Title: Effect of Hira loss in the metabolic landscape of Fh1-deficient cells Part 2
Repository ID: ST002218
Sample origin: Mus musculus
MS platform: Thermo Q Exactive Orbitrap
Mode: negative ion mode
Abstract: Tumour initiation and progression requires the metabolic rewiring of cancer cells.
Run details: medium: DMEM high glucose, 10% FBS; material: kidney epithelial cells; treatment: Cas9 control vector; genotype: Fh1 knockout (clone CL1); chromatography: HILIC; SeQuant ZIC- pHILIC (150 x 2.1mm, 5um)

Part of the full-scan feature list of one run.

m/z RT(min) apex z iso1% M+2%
314.900 17.91 4.3e6 - - -
401.370 17.91 3.9e6 1 10 -
368.384 17.91 3.5e6 2 60 -
590.816 17.91 3.3e6 - - -
601.807 17.91 1.9e6 - - -
813.737 17.91 1.4e6 - - -
182.989 17.91 1.3e6 - - -
749.762 17.91 1.3e6 - - -
621.816 17.91 1.2e6 - - -
188.939 17.93 8.7e7 1 3 -
206.950 17.93 1.6e7 - - -
272.922 17.93 1.6e7 1 4 3
140.978 17.93 9.6e6 - - -
256.927 17.93 2.9e6 - - -
124.002 17.93 2.7e6 - - -
167.961 17.93 1.5e6 - - -
228.923 17.93 1.3e6 - - -
568.834 17.93 1.2e6 - - -
96.988 17.95 3.6e6 - - -
164.964 17.95 1.7e6 - - -
295.406 17.95 1.4e6 - - -
840.701 18.03 2.0e6 - - -
456.835 18.05 5.9e6 1 5 8
522.807 18.05 5.5e6 1 6 7
355.873 18.05 4.8e6 1 10 -
408.856 18.05 4.3e6 1 14 -
628.771 18.05 4.0e6 - - -
375.869 18.05 3.1e6 1 14 -
562.799 18.05 2.6e6 - - -
500.825 18.05 2.2e6 - - -
734.736 18.05 1.8e6 - - -
416.842 18.08 1.6e7 1 6 7
350.871 18.08 1.5e7 1 4 7
644.745 18.08 1.7e6 - - -
363.860 18.08 1.5e6 1 22 -
383.857 18.08 1.3e6 - - -
244.906 18.10 3.0e7 1 2 7
310.878 18.10 2.2e7 1 4 7
101.061 18.10 6.7e6 - - -
288.896 18.10 4.1e6 - - -
472.809 18.10 2.9e6 - - -
538.781 18.10 2.8e6 - - -
516.798 18.10 1.7e6 - - -
578.773 18.10 1.5e6 - - -
424.830 18.10 1.2e6 - - -
204.913 18.12 3.6e7 1 3 7
178.934 18.12 1.5e7 - - -
366.844 18.12 7.6e6 1 4 15
432.816 18.12 7.5e6 1 7 16
80.012 18.12 4.3e6 - - -
91.022 18.12 3.0e6 - - -
554.755 18.12 1.9e6 - - -
488.783 18.12 1.5e6 - - -
410.835 18.12 1.3e6 - - -
326.852 18.14 1.2e7 1 4 13
448.790 18.14 4.4e6 1 6 21
532.773 18.14 1.6e6 - - -
548.747 18.14 1.3e6 - - -
570.729 18.14 1.3e6 - - -
388.853 18.14 1.2e6 - - -
260.880 18.16 1.7e7 1 2 14
182.931 18.16 1.7e7 1 2 8
138.942 18.16 1.1e7 1 1 7
342.826 18.16 7.2e6 1 3 21
382.819 18.16 4.4e6 1 4 22
200.942 18.16 4.2e6 1 2 9
304.870 18.16 4.0e6 1 4 14
464.764 18.16 2.6e6 1 6 22
404.826 18.16 1.4e6 - - -
426.808 18.16 1.3e6 - - -
220.887 18.18 2.8e7 1 2 15
116.960 18.18 2.7e7 1 1 7
160.949 18.18 1.5e7 1 3 7
139.976 18.18 1.1e7 - - -
198.905 18.18 6.9e6 1 3 14
276.854 18.18 6.4e6 - - -
320.844 18.18 3.6e6 1 4 22
194.908 18.18 2.0e6 - - -
398.792 18.18 1.9e6 - - -
282.888 18.18 1.7e6 - - -
278.852 18.18 1.5e6 - - -
236.861 18.20 8.0e6 1 3 23
95.986 18.20 6.7e6 - - -
72.970 18.20 3.9e6 - - -
154.915 18.20 2.6e6 - - -
358.800 18.20 2.4e6 - - -
336.818 18.20 1.4e6 - - -
420.800 18.20 1.2e6 - - -
101.061 18.31 7.3e6 - - -
91.022 18.39 3.1e6 - - -
228.932 18.39 2.4e6 - - -
101.061 18.41 7.5e6 - - -
96.970 18.56 1.2e6 - - -
101.061 18.58 7.5e6 - - -
91.022 18.60 3.2e6 - - -
171.139 18.60 1.7e6 - - -
91.022 18.88 3.2e6 - - -
162.960 18.92 3.6e6 - - -
100.986 18.92 2.8e6 - - -
228.932 18.92 2.6e6 1 2 -
294.904 18.92 1.2e6 - - -
101.061 19.01 7.1e6 - - -
171.139 19.01 1.7e6 - - -
96.970 19.07 1.3e6 - - -
129.092 19.07 1.2e6 - - -
96.970 19.31 1.3e6 - - -
91.022 19.44 3.1e6 - - -
100.986 19.54 1.9e6 - - -
101.061 19.57 7.0e6 - - -
101.061 19.89 7.1e6 - - -
100.986 19.89 1.7e6 - - -
91.022 20.08 3.1e6 - - -
87.045 20.12 1.4e6 - - -
101.061 20.23 7.2e6 - - -
171.139 20.23 1.6e6 - - -
96.970 20.33 1.3e6 - - -
101.061 20.44 7.2e6 - - -
91.022 20.44 3.1e6 - - -
96.970 20.52 1.2e6 - - -
169.098 20.69 2.0e6 1 9 -
101.061 20.71 6.9e6 - - -
143.108 20.76 2.3e6 - - -
91.022 20.78 3.1e6 - - -
171.139 20.78 1.6e6 - - -
101.061 21.01 7.3e6 - - -
171.139 21.20 1.7e6 - - -
129.092 21.24 1.2e6 - - -
91.022 21.33 3.2e6 - - -
101.061 21.57 7.8e6 - - -
101.061 21.69 7.7e6 - - -
129.092 21.78 1.2e6 - - -
129.092 22.01 1.3e6 - - -
101.061 22.03 7.9e6 - - -
93.035 22.27 2.2e6 - - -
129.092 22.44 1.3e6 - - -
101.061 22.54 8.1e6 - - -
171.139 22.54 1.8e6 - - -
101.061 22.67 8.2e6 - - -
129.092 22.78 1.3e6 - - -
101.061 22.84 8.3e6 - - -
171.139 22.86 1.9e6 - - -
91.022 22.97 3.3e6 - - -
91.022 23.27 3.2e6 - - -
87.045 23.31 1.6e6 - - -
171.139 23.33 2.0e6 - - -
101.061 23.84 8.3e6 1 6 -
166.054 23.88 3.2e6 - - -
166.054 24.03 3.3e6 - - -
91.022 24.12 3.2e6 - - -
166.054 24.22 3.3e6 - - -
166.054 24.35 3.5e6 - - -
166.054 24.41 3.4e6 - - -
101.061 24.54 8.4e6 - - -
166.054 24.62 3.5e6 - - -
101.061 24.82 8.6e6 - - -
166.054 24.84 3.6e6 - - -
